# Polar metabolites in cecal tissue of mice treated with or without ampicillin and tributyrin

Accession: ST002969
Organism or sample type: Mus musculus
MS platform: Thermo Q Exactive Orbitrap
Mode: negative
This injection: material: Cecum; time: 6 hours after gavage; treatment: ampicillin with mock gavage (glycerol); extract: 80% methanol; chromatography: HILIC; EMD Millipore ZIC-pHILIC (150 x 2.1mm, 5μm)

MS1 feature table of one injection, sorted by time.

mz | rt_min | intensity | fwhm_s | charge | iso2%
60.977 | 0.14 | 2.2e5 | 14 | - | -
72.953 | 0.17 | 2.0e5 | 8 | - | -
61.008 | 0.20 | 2.0e5 | 8 | - | -
133.052 | 0.24 | 2.1e5 | 12 | - | -
122.036 | 0.24 | 1.3e5 | 8 | - | -
105.046 | 0.24 | 1.2e5 | 18 | - | -
61.008 | 0.30 | 2.1e5 | 10 | - | -
60.977 | 0.33 | 1.7e5 | 12 | - | -
132.057 | 0.40 | 4.5e5 | 26 | - | -
92.026 | 0.40 | 3.6e5 | 20 | - | -
145.052 | 0.40 | 3.5e5 | 8 | - | -
91.030 | 0.40 | 2.4e5 | 10 | - | -
121.052 | 0.40 | 2.1e5 | 8 | - | -
118.041 | 0.40 | 1.8e5 | 8 | - | -
107.025 | 0.40 | 1.6e5 | 18 | - | -
147.068 | 0.40 | 1.5e5 | 8 | - | -
131.036 | 0.40 | 1.4e5 | 8 | - | -
130.041 | 0.40 | 1.4e5 | 10 | - | -
171.068 | 0.40 | 1.3e5 | 8 | - | -
163.063 | 0.40 | 1.1e5 | 8 | - | -
157.052 | 0.40 | 1.1e5 | 18 | - | -
134.073 | 0.40 | 1.1e5 | 8 | - | -
186.079 | 0.40 | 1.0e5 | 8 | - | -
159.068 | 0.40 | 9.8e4 | 10 | - | -
81.046 | 0.40 | 9.8e4 | 10 | - | -
173.083 | 0.40 | 8.0e4 | 10 | - | -
93.010 | 0.40 | 7.1e4 | 18 | - | -
149.047 | 0.40 | 6.9e4 | 8 | - | -
146.072 | 0.40 | 6.3e4 | 6 | - | -
135.068 | 0.40 | 5.9e4 | 6 | - | -
175.063 | 0.40 | 5.5e4 | 8 | - | -
172.063 | 0.40 | 5.2e4 | 10 | - | -
65.998 | 0.43 | 2.4e5 | 18 | - | -
94.005 | 0.43 | 5.3e4 | 18 | - | -
148.052 | 0.53 | 1.3e5 | 8 | - | -
122.036 | 0.53 | 9.4e4 | 8 | - | -
66.010 | 0.53 | 8.4e4 | 14 | - | -
146.073 | 0.53 | 7.2e4 | 6 | - | -
149.047 | 0.53 | 5.8e4 | 8 | - | -
175.063 | 0.53 | 5.5e4 | 6 | - | -
97.041 | 0.53 | 5.1e4 | 20 | - | -
60.977 | 0.56 | 2.0e5 | 8 | - | -
72.961 | 0.60 | 1.9e5 | 16 | - | -
61.008 | 0.63 | 1.8e5 | 8 | - | -
60.931 | 0.63 | 6.5e4 | 24 | - | -
60.978 | 0.70 | 1.7e5 | 8 | - | -
134.047 | 0.79 | 4.1e5 | 43 | - | -
112.023 | 0.79 | 6.9e4 | 43 | - | -
92.026 | 0.83 | 4.2e5 | 8 | - | -
91.030 | 0.83 | 3.1e5 | 12 | - | -
65.014 | 0.83 | 2.8e5 | 8 | - | -
136.052 | 0.83 | 1.8e5 | 10 | - | -
131.036 | 0.83 | 1.5e5 | 8 | - | -
122.036 | 0.83 | 1.4e5 | 8 | - | -
108.021 | 0.83 | 1.3e5 | 10 | - | -
72.965 | 0.83 | 1.3e5 | 8 | - | -
157.052 | 0.83 | 1.1e5 | 8 | - | -
108.057 | 0.83 | 1.0e5 | 10 | - | -
149.047 | 0.83 | 7.1e4 | 10 | - | -
93.010 | 0.83 | 6.8e4 | 8 | - | -
144.057 | 0.83 | 6.8e4 | 8 | - | -
107.038 | 0.83 | 6.3e4 | 8 | - | -
140.047 | 0.83 | 6.1e4 | 10 | - | -
113.055 | 0.83 | 5.9e4 | 57 | - | -
132.057 | 0.86 | 4.1e5 | 8 | - | -
145.052 | 0.86 | 3.5e5 | 8 | - | -
121.052 | 0.86 | 2.5e5 | 8 | - | -
120.057 | 0.86 | 2.3e5 | 10 | - | -
134.036 | 0.86 | 2.0e5 | 10 | - | -
60.977 | 0.86 | 1.9e5 | 27 | - | -
130.041 | 0.86 | 1.7e5 | 8 | - | -
148.052 | 0.86 | 1.7e5 | 6 | - | -
118.041 | 0.86 | 1.4e5 | 10 | - | -
96.009 | 0.86 | 1.2e5 | 59 | - | -
173.083 | 0.86 | 7.8e4 | 8 | - | -
84.029 | 0.86 | 6.7e4 | 10 | - | -
60.931 | 0.86 | 6.4e4 | 10 | - | -
135.068 | 0.86 | 5.0e4 | 12 | - | -
72.966 | 0.92 | 2.1e5 | 27 | - | -
61.009 | 0.92 | 1.8e5 | 10 | - | -
137.083 | 0.92 | 5.8e4 | 78 | - | -
198.079 | 0.99 | 5.4e4 | 6 | - | -
67.030 | 0.99 | 5.2e4 | 8 | - | -
93.009 | 1.02 | 6.0e4 | 12 | - | -
69.009 | 1.05 | 1.1e5 | 10 | - | -
72.969 | 1.22 | 1.9e5 | 14 | - | -
61.009 | 1.22 | 1.6e5 | 12 | - | -
92.026 | 1.28 | 4.4e5 | 8 | - | -
91.030 | 1.28 | 3.8e5 | 14 | - | -
121.052 | 1.28 | 3.6e5 | 8 | - | -
133.052 | 1.28 | 3.6e5 | 8 | - | -
120.057 | 1.28 | 3.0e5 | 8 | - | -
136.052 | 1.28 | 2.3e5 | 14 | - | -
147.068 | 1.28 | 2.3e5 | 8 | - | -
118.041 | 1.28 | 2.3e5 | 12 | - | -
130.041 | 1.28 | 2.2e5 | 8 | - | -
134.036 | 1.28 | 2.2e5 | 31 | - | -
171.068 | 1.28 | 2.1e5 | 8 | - | -
159.068 | 1.28 | 2.1e5 | 8 | - | -
163.063 | 1.28 | 2.1e5 | 8 | - | -
186.078 | 1.28 | 2.0e5 | 8 | - | -
131.036 | 1.28 | 1.8e5 | 8 | - | -
123.057 | 1.28 | 1.8e5 | 29 | - | -
150.067 | 1.28 | 1.7e5 | 24 | - | -
105.046 | 1.28 | 1.7e5 | 10 | - | -
124.052 | 1.28 | 1.6e5 | 12 | - | -
95.025 | 1.28 | 1.5e5 | 33 | - | -
122.036 | 1.28 | 1.5e5 | 10 | - | -
148.052 | 1.28 | 1.5e5 | 16 | - | -
157.052 | 1.28 | 1.5e5 | 10 | - | -
108.057 | 1.28 | 1.5e5 | 8 | - | -
96.057 | 1.28 | 1.3e5 | 12 | - | -
108.020 | 1.28 | 1.3e5 | 22 | - | -
134.072 | 1.28 | 1.1e5 | 14 | - | -
173.083 | 1.28 | 1.0e5 | 10 | - | -
81.046 | 1.28 | 1.0e5 | 14 | - | -
172.063 | 1.28 | 9.8e4 | 6 | - | -
149.047 | 1.28 | 9.2e4 | 22 | - | -
198.078 | 1.28 | 8.8e4 | 8 | - | -
144.057 | 1.28 | 8.4e4 | 8 | - | -
146.072 | 1.28 | 8.2e4 | 8 | - | -
121.041 | 1.28 | 8.1e4 | 8 | - | -
116.025 | 1.28 | 8.1e4 | 8 | - | -
135.068 | 1.28 | 7.8e4 | 8 | - | -
177.078 | 1.28 | 7.8e4 | 8 | - | -
162.067 | 1.28 | 7.8e4 | 10 | - | -
175.063 | 1.28 | 7.7e4 | 10 | - | -
162.079 | 1.28 | 7.5e4 | 6 | - | -
97.041 | 1.28 | 6.9e4 | 12 | - | -
189.078 | 1.28 | 6.7e4 | 8 | - | -
93.010 | 1.28 | 6.4e4 | 18 | - | -
174.078 | 1.28 | 6.0e4 | 6 | - | -
94.041 | 1.28 | 5.9e4 | 6 | - | -
173.047 | 1.28 | 5.7e4 | 10 | - | -
104.026 | 1.28 | 5.6e4 | 10 | - | -
191.058 | 1.28 | 5.4e4 | 8 | - | -
119.061 | 1.28 | 5.2e4 | 10 | - | -
84.020 | 1.28 | 5.0e4 | 10 | - | -
72.970 | 1.32 | 1.7e5 | 8 | - | -
128.010 | 1.35 | 2.2e5 | 65 | - | -
88.041 | 1.38 | 3.4e5 | 81 | - | -
72.971 | 1.38 | 2.0e5 | 6 | - | -
131.037 | 1.38 | 6.7e4 | 8 | - | -
61.009 | 1.42 | 1.6e5 | 8 | - | -
72.972 | 1.45 | 1.9e5 | 8 | - | -
117.929 | 1.51 | 2.9e5 | 23 | - | -
61.008 | 1.55 | 1.8e5 | 8 | - | -
60.978 | 1.61 | 1.5e5 | 10 | - | -
73.030 | 1.61 | 5.7e4 | 55 | - | -
121.052 | 1.71 | 2.0e5 | 24 | - | -
133.052 | 1.71 | 1.6e5 | 21 | - | -
118.041 | 1.71 | 1.6e5 | 24 | - | -
61.008 | 1.71 | 1.4e5 | 6 | - | -
131.037 | 1.71 | 1.3e5 | 19 | - | -
171.068 | 1.71 | 1.2e5 | 19 | - | -
122.036 | 1.71 | 1.2e5 | 19 | - | -
163.063 | 1.71 | 1.2e5 | 10 | - | -
148.052 | 1.71 | 1.1e5 | 26 | - | -
105.046 | 1.71 | 1.0e5 | 21 | - | -
134.072 | 1.71 | 1.0e5 | 21 | - | -
108.057 | 1.71 | 9.6e4 | 22 | - | -
108.020 | 1.71 | 9.3e4 | 27 | - | -
173.083 | 1.71 | 8.2e4 | 27 | - | -
81.046 | 1.71 | 7.2e4 | 26 | - | -
150.031 | 1.71 | 5.6e4 | 12 | - | -
113.055 | 1.71 | 4.9e4 | 44 | - | -
60.931 | 1.74 | 5.6e4 | 22 | - | -
116.934 | 1.74 | 5.6e4 | 24 | - | -
134.895 | 1.81 | 2.1e5 | 11 | - | -
66.010 | 1.81 | 1.3e5 | 11 | - | -
69.009 | 1.81 | 1.2e5 | 19 | - | -
159.068 | 1.81 | 8.6e4 | 26 | - | -
135.068 | 1.81 | 5.4e4 | 17 | - | -
60.977 | 1.84 | 1.6e5 | 28 | - | -
72.974 | 1.84 | 1.5e5 | 9 | - | -
136.892 | 1.84 | 6.5e4 | 11 | - | -
493.372 | 1.87 | 3.5e5 | 9 | - | -
707.503 | 1.87 | 2.6e5 | 11 | 1 | -
711.534 | 1.87 | 2.1e5 | 11 | 1 | -
498.930 | 1.87 | 1.7e5 | 15 | - | -
733.519 | 1.87 | 1.4e5 | 7 | - | -
451.326 | 1.87 | 1.3e5 | 11 | - | -
710.522 | 1.87 | 1.2e5 | 7 | - | -
669.298 | 1.87 | 1.1e5 | 9 | - | -
731.501 | 1.87 | 9.9e4 | 7 | - | -
65.014 | 1.90 | 2.6e5 | 18 | - | -
421.227 | 1.90 | 2.5e5 | 16 | 1 | -
60.978 | 1.90 | 1.2e5 | 7 | - | -
93.010 | 1.90 | 8.3e4 | 24 | - | -
186.079 | 1.90 | 5.9e4 | 13 | - | -
479.356 | 1.90 | 4.5e5 | 11 | 1 | -
673.482 | 1.90 | 3.6e5 | 13 | 1 | 24
685.519 | 1.90 | 3.3e5 | 11 | 1 | -
697.482 | 1.90 | 3.1e5 | 9 | - | -
776.524 | 1.90 | 3.1e5 | 13 | - | -
527.305 | 1.90 | 2.9e5 | 11 | 1 | -
735.533 | 1.90 | 2.3e5 | 11 | - | -
833.535 | 1.90 | 1.8e5 | 14 | 1 | -
808.551 | 1.90 | 1.7e5 | 7 | - | -
709.519 | 1.90 | 1.6e5 | 11 | - | -
807.518 | 1.90 | 1.5e5 | 14 | - | -
804.554 | 1.90 | 1.4e5 | 9 | - | -
637.307 | 1.90 | 1.4e5 | 9 | - | -
853.500 | 1.90 | 1.4e5 | 13 | - | -
825.561 | 1.90 | 1.2e5 | 5 | - | -
713.514 | 1.90 | 1.1e5 | 7 | - | -
507.388 | 1.90 | 1.1e5 | 7 | - | -
788.523 | 1.90 | 1.0e5 | 7 | - | -
789.473 | 1.90 | 9.6e4 | 16 | - | -
802.572 | 1.90 | 9.5e4 | 11 | - | -
738.551 | 1.90 | 7.8e4 | 5 | - | -
685.484 | 1.90 | 7.7e4 | 9 | - | -
737.549 | 1.90 | 6.6e4 | 9 | - | -
157.052 | 1.93 | 8.4e4 | 24 | - | -
367.231 | 1.93 | 7.9e4 | 18 | - | -
778.541 | 1.93 | 4.5e5 | 11 | 1 | -
794.536 | 1.93 | 2.8e5 | 13 | - | -
770.536 | 1.93 | 2.6e5 | 13 | - | -
721.483 | 1.93 | 2.5e5 | 13 | 1 | -
661.557 | 1.93 | 2.5e5 | 13 | - | -
849.564 | 1.93 | 2.0e5 | 11 | - | -
505.318 | 1.93 | 1.7e5 | 9 | - | -
449.273 | 1.93 | 1.6e5 | 9 | - | -
511.309 | 1.93 | 1.5e5 | 20 | - | -
802.540 | 1.93 | 1.5e5 | 13 | - | -
491.284 | 1.93 | 1.5e5 | 9 | - | -
766.503 | 1.93 | 1.4e5 | 11 | - | -
863.488 | 1.93 | 1.2e5 | 13 | - | -
507.369 | 1.93 | 1.2e5 | 14 | - | -
806.571 | 1.93 | 1.1e5 | 9 | - | -
765.472 | 1.93 | 1.1e5 | 14 | - | -
766.539 | 1.93 | 9.7e4 | 9 | - | -
744.521 | 1.93 | 9.6e4 | 9 | - | -
671.467 | 1.93 | 9.6e4 | 9 | - | -
779.599 | 1.93 | 7.6e4 | 13 | - | -
72.974 | 1.96 | 2.2e5 | 9 | - | -
61.008 | 1.96 | 1.5e5 | 7 | - | -
417.211 | 1.96 | 1.2e5 | 20 | 1 | -
381.338 | 1.96 | 8.6e4 | 9 | - | -
461.274 | 1.96 | 4.9e5 | 11 | 1 | -
493.299 | 1.96 | 4.3e5 | 18 | 1 | -
505.300 | 1.96 | 4.3e5 | 16 | 1 | -
767.485 | 1.96 | 3.7e5 | 13 | - | -
749.587 | 1.96 | 3.6e5 | 11 | 1 | -
631.546 | 1.96 | 2.5e5 | 9 | 1 | -
805.505 | 1.96 | 2.2e5 | 14 | 1 | -
721.578 | 1.96 | 1.3e5 | 13 | - | -
742.504 | 1.96 | 1.2e5 | 13 | - | -
355.322 | 1.99 | 9.0e4 | 12 | - | -
383.353 | 1.99 | 7.6e4 | 9 | - | -
110.025 | 1.99 | 5.0e4 | 26 | - | -
482.303 | 1.99 | 4.0e5 | 16 | - | -
477.287 | 1.99 | 2.3e5 | 16 | 1 | -
451.453 | 1.99 | 2.1e5 | 9 | - | -
713.625 | 1.99 | 1.8e5 | 9 | - | -
493.499 | 1.99 | 1.8e5 | 7 | - | -
677.552 | 1.99 | 1.3e5 | 9 | - | -
714.274 | 1.99 | 8.8e4 | 11 | - | -
341.206 | 2.02 | 2.0e5 | 16 | - | -
353.216 | 2.02 | 1.8e5 | 20 | - | -
91.022 | 2.02 | 1.6e5 | 12 | - | -
249.150 | 2.02 | 8.9e4 | 9 | - | -
827.477 | 2.02 | 4.4e5 | 9 | 1 | -
165.041 | 2.05 | 4.5e5 | 19 | - | -
341.196 | 2.05 | 4.1e5 | 18 | - | -
315.137 | 2.05 | 3.3e5 | 14 | 1 | -
250.145 | 2.05 | 3.1e5 | 12 | - | -
337.206 | 2.05 | 1.6e5 | 16 | - | -
61.008 | 2.05 | 1.3e5 | 14 | - | -
96.960 | 2.05 | 9.8e4 | 7 | - | -
609.329 | 2.05 | 4.6e5 | 7 | - | -
637.504 | 2.05 | 2.4e5 | 14 | 1 | -
585.330 | 2.05 | 1.8e5 | 11 | - | -
447.065 | 2.05 | 1.3e5 | 12 | - | -
573.332 | 2.05 | 9.3e4 | 9 | - | -
873.459 | 2.05 | 8.1e4 | 7 | - | -
313.079 | 2.08 | 1.7e5 | 16 | - | -
332.174 | 2.08 | 1.3e5 | 9 | - | -
351.221 | 2.08 | 5.4e4 | 11 | - | -
663.522 | 2.08 | 3.5e5 | 12 | 1 | -
661.505 | 2.08 | 3.2e5 | 12 | 1 | -
651.340 | 2.08 | 2.7e5 | 7 | - | -
495.279 | 2.08 | 2.1e5 | 16 | - | -
727.444 | 2.08 | 2.1e5 | 9 | - | -
687.520 | 2.08 | 2.1e5 | 9 | 1 | -
483.316 | 2.08 | 1.9e5 | 11 | - | -
485.280 | 2.08 | 1.7e5 | 11 | - | -
695.512 | 2.08 | 1.7e5 | 7 | - | -
469.284 | 2.08 | 1.3e5 | 12 | - | -
679.515 | 2.08 | 1.3e5 | 9 | - | -
738.525 | 2.08 | 1.1e5 | 7 | - | -
713.540 | 2.08 | 8.7e4 | 9 | - | -
183.012 | 2.11 | 5.1e5 | 14 | - | -
91.030 | 2.11 | 4.6e5 | 7 | - | -
279.127 | 2.11 | 4.6e5 | 9 | - | -
120.057 | 2.11 | 3.8e5 | 7 | - | -
65.999 | 2.11 | 3.7e5 | 7 | - | -
321.174 | 2.11 | 3.1e5 | 11 | - | -
82.030 | 2.11 | 3.1e5 | 7 | - | -
99.020 | 2.11 | 3.1e5 | 7 | - | -
353.200 | 2.11 | 2.9e5 | 16 | - | -
68.014 | 2.11 | 2.8e5 | 9 | - | -
130.041 | 2.11 | 2.6e5 | 7 | - | -
347.023 | 2.11 | 2.5e5 | 9 | - | -
147.068 | 2.11 | 2.2e5 | 7 | - | -
209.085 | 2.11 | 1.5e5 | 9 | - | -
96.009 | 2.11 | 1.4e5 | 14 | - | -
90.010 | 2.11 | 1.3e5 | 5 | - | -
197.028 | 2.11 | 1.3e5 | 9 | - | -
295.159 | 2.11 | 1.2e5 | 7 | - | -
323.190 | 2.11 | 1.2e5 | 14 | - | -
397.226 | 2.11 | 1.1e5 | 16 | - | -
93.010 | 2.11 | 1.0e5 | 7 | - | -
256.068 | 2.11 | 9.1e4 | 5 | - | -
395.245 | 2.11 | 8.8e4 | 9 | - | -
462.327 | 2.11 | 5.0e5 | 9 | - | -
640.400 | 2.11 | 4.7e5 | 11 | 1 | -
446.332 | 2.11 | 4.5e5 | 9 | - | -
441.253 | 2.11 | 4.1e5 | 16 | 1 | 97
529.463 | 2.11 | 3.8e5 | 14 | 1 | -
669.476 | 2.11 | 3.2e5 | 7 | - | -
474.363 | 2.11 | 3.1e5 | 11 | - | -
683.495 | 2.11 | 2.6e5 | 9 | - | -
444.316 | 2.11 | 2.2e5 | 9 | - | -
472.347 | 2.11 | 2.2e5 | 11 | - | -
497.332 | 2.11 | 2.1e5 | 12 | - | -
665.537 | 2.11 | 2.1e5 | 12 | - | -
499.365 | 2.11 | 2.0e5 | 9 | - | -
523.310 | 2.11 | 1.8e5 | 12 | - | -
536.505 | 2.11 | 1.4e5 | 11 | - | -
511.347 | 2.11 | 1.4e5 | 12 | - | -
476.343 | 2.11 | 1.3e5 | 9 | - | -
562.357 | 2.11 | 1.3e5 | 9 | - | -
811.626 | 2.11 | 1.2e5 | 7 | - | -
581.369 | 2.11 | 1.2e5 | 9 | - | -
470.332 | 2.11 | 7.9e4 | 7 | - | -
459.327 | 2.11 | 7.7e4 | 9 | - | -
311.296 | 2.14 | 4.7e5 | 12 | 1 | -
388.253 | 2.14 | 3.9e5 | 9 | 1 | -
390.268 | 2.14 | 3.5e5 | 9 | 1 | -
281.143 | 2.14 | 3.1e5 | 9 | - | -
335.190 | 2.14 | 2.9e5 | 11 | - | -
337.185 | 2.14 | 2.9e5 | 14 | - | -
303.200 | 2.14 | 2.7e5 | 9 | - | -
357.301 | 2.14 | 2.4e5 | 10 | - | -
79.957 | 2.14 | 2.3e5 | 16 | - | -
418.317 | 2.14 | 2.3e5 | 12 | - | -
363.018 | 2.14 | 2.2e5 | 11 | - | -
413.197 | 2.14 | 2.0e5 | 9 | - | -
386.237 | 2.14 | 2.0e5 | 10 | - | -
401.291 | 2.14 | 2.0e5 | 12 | - | -
429.195 | 2.14 | 1.6e5 | 7 | - | -
359.237 | 2.14 | 1.5e5 | 7 | - | -
434.237 | 2.14 | 1.4e5 | 9 | - | -
283.111 | 2.14 | 1.4e5 | 9 | - | -
79.956 | 2.14 | 1.4e5 | 12 | - | -
112.023 | 2.14 | 9.4e4 | 133 | - | -
410.237 | 2.14 | 9.2e4 | 7 | - | -
357.280 | 2.14 | 8.2e4 | 9 | - | -
655.149 | 2.14 | 3.4e5 | 12 | - | -
582.511 | 2.14 | 2.8e5 | 9 | - | -
497.295 | 2.14 | 2.5e5 | 11 | - | -
754.538 | 2.14 | 2.3e5 | 18 | - | -
685.541 | 2.14 | 2.1e5 | 10 | - | -
702.486 | 2.14 | 2.1e5 | 9 | - | -
591.262 | 2.14 | 1.9e5 | 9 | - | -
697.433 | 2.14 | 1.8e5 | 7 | - | -
511.274 | 2.14 | 1.7e5 | 9 | - | -
529.305 | 2.14 | 1.7e5 | 12 | - | -
439.273 | 2.14 | 1.2e5 | 11 | - | -
417.286 | 2.17 | 4.2e5 | 14 | 1 | -
307.264 | 2.17 | 4.1e5 | 12 | 1 | -
244.101 | 2.17 | 4.0e5 | 10 | - | -
251.096 | 2.17 | 4.0e5 | 7 | - | -
275.144 | 2.17 | 3.1e5 | 9 | - | -
309.280 | 2.17 | 2.9e5 | 14 | 1 | -
399.275 | 2.17 | 2.7e5 | 10 | - | -
431.338 | 2.17 | 2.5e5 | 10 | - | -
371.280 | 2.17 | 2.3e5 | 9 | - | -
356.263 | 2.17 | 2.1e5 | 5 | - | -
395.274 | 2.17 | 2.0e5 | 7 | - | -
205.160 | 2.17 | 1.8e5 | 10 | - | -
297.047 | 2.17 | 1.7e5 | 14 | - | -
321.211 | 2.17 | 1.3e5 | 10 | - | -
242.176 | 2.17 | 1.2e5 | 14 | - | -
336.327 | 2.17 | 9.8e4 | 18 | - | -
67.176 | 2.17 | 8.0e4 | 7 | - | -
695.464 | 2.17 | 4.9e5 | 14 | 1 | -
556.304 | 2.17 | 4.3e5 | 9 | - | -
633.511 | 2.17 | 4.0e5 | 12 | - | -
867.559 | 2.17 | 3.7e5 | 18 | - | -
603.391 | 2.17 | 3.4e5 | 9 | - | -
616.400 | 2.17 | 3.3e5 | 10 | - | -
561.490 | 2.17 | 3.3e5 | 9 | - | -
678.487 | 2.17 | 2.8e5 | 7 | - | -
780.555 | 2.17 | 2.7e5 | 19 | - | -
617.405 | 2.17 | 2.6e5 | 14 | - | -
686.543 | 2.17 | 2.4e5 | 7 | - | -
457.317 | 2.17 | 2.2e5 | 5 | - | -
438.270 | 2.17 | 1.7e5 | 7 | - | -
